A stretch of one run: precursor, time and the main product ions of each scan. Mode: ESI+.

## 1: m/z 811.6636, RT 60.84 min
DOMINANT, >50%: [752.7261]
INTERMEDIATE, 10-50%: [184.0463 628.7309 751.8605 753.6566]
MINOR, <10%: [185.0186 627.7236 629.7056 793.8160 794.8288]

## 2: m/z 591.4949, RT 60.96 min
DOMINANT, >50%: [307.2903 308.3393 335.2570 573.6428]
INTERMEDIATE, 10-50%: [279.3154 309.3578 313.3281 327.3169 572.6004 574.5251]
MINOR, <10%: [135.1362 245.1997 249.2831 265.2422 266.3163 291.3308 325.3658 336.2753 531.7441 533.6867 555.1585 555.7629]

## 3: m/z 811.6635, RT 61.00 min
DOMINANT, >50%: [751.7052 752.6495]
INTERMEDIATE, 10-50%: [184.0308 627.7109 628.6970]
MINOR, <10%: [793.8166]

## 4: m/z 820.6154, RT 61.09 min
DOMINANT, >50%: [184.0179]
INTERMEDIATE, 10-50%: [552.4494 760.7058 761.6998]
MINOR, <10%: [504.4946 508.4357 678.6929 679.7946 759.8514 777.7091]

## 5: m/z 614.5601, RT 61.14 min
DOMINANT, >50%: [579.6583 597.6582]
INTERMEDIATE, 10-50%: [313.3302 314.3239 315.3209 339.3320 340.3533 341.3642 596.7084]
MINOR, <10%: [264.2883 277.2617 578.6789]

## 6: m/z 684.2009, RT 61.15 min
DOMINANT, >50%: [341.0176 355.0700 359.0285]
INTERMEDIATE, 10-50%: [149.0448 221.0843 225.0428 239.0950 281.0511 285.0097 299.0616 400.9843 429.0885]
MINOR, <10%: [147.0656 167.0554 207.0322 223.0638 266.9990 295.1031 324.9860 415.0368 418.9955 475.0035]

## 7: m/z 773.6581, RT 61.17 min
DOMINANT, >50%: [184.0277]
INTERMEDIATE, 10-50%: [185.0049 756.7825]
MINOR, <10%: [496.4050 633.7706 650.7450 731.6359 755.8514]

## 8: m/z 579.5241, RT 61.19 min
DOMINANT, >50%: [239.2177 265.2505 266.2505]
INTERMEDIATE, 10-50%: [135.0130 137.0243 240.2240 247.2382 248.2242 313.2940 314.3023 321.3056 322.3070 504.5927]
MINOR, <10%: [123.0460 136.0149 149.0676 151.0727 163.0868 165.1160 166.1070 222.1944 267.2414]

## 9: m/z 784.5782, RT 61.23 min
DOMINANT, >50%: [184.0084 643.6815 725.6062]
INTERMEDIATE, 10-50%: [601.6149 642.7041 724.6395]
MINOR, <10%: [185.0584 579.6313 600.6633 629.7304 641.7042 723.6591 766.7296]

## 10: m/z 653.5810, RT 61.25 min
DOMINANT, >50%: [635.6305]
INTERMEDIATE, 10-50%: [293.2610 297.2689 311.1902 339.3101 341.3092 355.3205 356.3047 371.3086 382.3705 385.3670 548.6273 636.6204]
MINOR, <10%: [185.1027 215.1624 283.2932 380.4110 381.3842 561.6769 576.5384 579.6212 595.6890]

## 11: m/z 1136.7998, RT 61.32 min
DOMINANT, >50%: [632.7371 1118.9121]
INTERMEDIATE, 10-50%: [956.8924 974.8193]
MINOR, <10%: [264.3180 614.7754 650.6639 794.9618 812.8097]

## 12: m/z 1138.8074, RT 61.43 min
DOMINANT, >50%: [1120.9531]
INTERMEDIATE, 10-50%: [632.7604 633.8275 634.7934 959.0438]
MINOR, <10%: [651.7955 652.7778 796.1800 796.8672 815.0113 957.1666 958.2396 974.6724 975.7419 976.9911]

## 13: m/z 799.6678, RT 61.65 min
DOMINANT, >50%: [184.0101]
INTERMEDIATE, 10-50%: [658.6989 781.7752]
MINOR, <10%: [185.0093 657.6447 739.5808]

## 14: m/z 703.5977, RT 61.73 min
DOMINANT, >50%: [184.0063 364.2913]
INTERMEDIATE, 10-50%: [365.3028 685.6459]
MINOR, <10%: [339.2865 340.3398 390.3549 391.3494 447.4632 605.5508 643.7700 667.7352 686.6812]

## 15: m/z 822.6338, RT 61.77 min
DOMINANT, >50%: [184.0222 762.7648 763.7530]
MINOR, <10%: [508.5251 554.5692 582.5499 638.7695 639.8287 681.7318]

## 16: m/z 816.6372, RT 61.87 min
DOMINANT, >50%: [183.9818 757.5927]
INTERMEDIATE, 10-50%: [184.9861]
MINOR, <10%: [185.9668 631.6937 633.6177 675.7334 773.6561 798.8641]

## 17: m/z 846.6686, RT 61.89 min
DOMINANT, >50%: [661.6890 787.6948]
INTERMEDIATE, 10-50%: [184.0013 705.7352 786.6574 788.7557 803.7126]
MINOR, <10%: [578.6677 641.4824 662.5807 663.6916 704.5555 723.6549 764.6373 810.7921 828.8422]

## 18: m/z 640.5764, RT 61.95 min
DOMINANT, >50%: [283.2627 284.2661 311.2939 312.2972 313.3011]
INTERMEDIATE, 10-50%: [285.2687]
MINOR, <10%: [178.1439 210.7769 238.7711 255.2337 279.3232 369.1315 522.1634 571.0861]

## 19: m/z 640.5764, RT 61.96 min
DOMINANT, >50%: [605.7142]
INTERMEDIATE, 10-50%: [283.2788 284.3163 311.3665 337.3415 338.3575 339.4217 341.3884 342.3795 343.3729 622.6563 623.6965]
MINOR, <10%: [263.3252 264.3166 285.3228 367.3020 535.7325 603.8157]

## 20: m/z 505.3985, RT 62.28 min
DOMINANT, >50%: [487.4904]
INTERMEDIATE, 10-50%: [445.5156 446.4180 447.4668 469.6580 488.4901 497.4660]
MINOR, <10%: [109.1465 123.0929 217.2220 251.2610 305.3155 335.3779 339.3419 387.3654 403.3746 407.3982 431.7309 442.4703 455.5519 470.7026 477.7268]

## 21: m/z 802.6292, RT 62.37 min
DOMINANT, >50%: [184.0218]
INTERMEDIATE, 10-50%: [660.7955 661.7455]
MINOR, <10%: [184.9693 659.7991 743.6665 759.5721 783.8959 784.8282]

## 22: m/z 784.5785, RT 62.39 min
DOMINANT, >50%: [184.0012 725.6362]
INTERMEDIATE, 10-50%: [392.3499 393.3581 601.6520 643.7263 724.6561]
MINOR, <10%: [185.1349 391.3409 394.4131 483.4335 511.4967 579.7423 600.7109 642.7328 723.7000 749.8558 765.6287 766.7274]

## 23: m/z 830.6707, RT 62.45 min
DOMINANT, >50%: [184.0261 771.7132]
INTERMEDIATE, 10-50%: [520.5983 626.4402 647.7383 668.8726 689.0298 689.7534 732.8161 772.7594 787.8022 801.3138 809.9086 810.8581 812.7966 813.8959 821.5760 822.4027]
MINOR, <10%: [531.3889 645.6662 707.5845 770.8734]

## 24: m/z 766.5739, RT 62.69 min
DOMINANT, >50%: [184.0080 625.6138 707.6313]
INTERMEDIATE, 10-50%: [467.4234 526.4144]
MINOR, <10%: [406.3588 480.4637 493.4882 577.6474 583.6420 642.7039 706.7010 723.6238 748.7833 749.7053]

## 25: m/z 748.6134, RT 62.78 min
DOMINANT, >50%: [184.0731]
INTERMEDIATE, 10-50%: [185.0768 748.6130]
MINOR, <10%: [186.0775]

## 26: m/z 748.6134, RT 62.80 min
DOMINANT, >50%: [183.9898]
INTERMEDIATE, 10-50%: [185.0470 364.2643 607.6992]
MINOR, <10%: [186.1248 385.3127 507.4050 606.7853 624.6288 730.7624]

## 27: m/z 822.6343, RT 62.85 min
DOMINANT, >50%: [183.9823]
INTERMEDIATE, 10-50%: [554.4727 762.7294 763.7276]
MINOR, <10%: [508.5199 639.7831 681.8193 779.8066]

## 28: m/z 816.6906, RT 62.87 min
DOMINANT, >50%: [184.0731]
INTERMEDIATE, 10-50%: [185.0767 186.0775]
MINOR, <10%: [124.9997]

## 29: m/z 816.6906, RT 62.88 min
DOMINANT, >50%: [183.9885]
INTERMEDIATE, 10-50%: [184.9949 185.9743 757.6406 798.7844]
MINOR, <10%: [187.0556 631.6749 675.6768]

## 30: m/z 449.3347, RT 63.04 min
DOMINANT, >50%: [409.8260 410.3253]
INTERMEDIATE, 10-50%: [98.8919 102.8910 143.9000 146.1930 153.9939 175.2284 184.0005 189.0349 211.7988 266.9909 274.8697 388.9848 418.8281 419.3330]

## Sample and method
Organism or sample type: Papio anubis
Instrument: LTQ Orbitrap Velos (Thermo Scientific)
Material: fetal cardiac tissue
Project: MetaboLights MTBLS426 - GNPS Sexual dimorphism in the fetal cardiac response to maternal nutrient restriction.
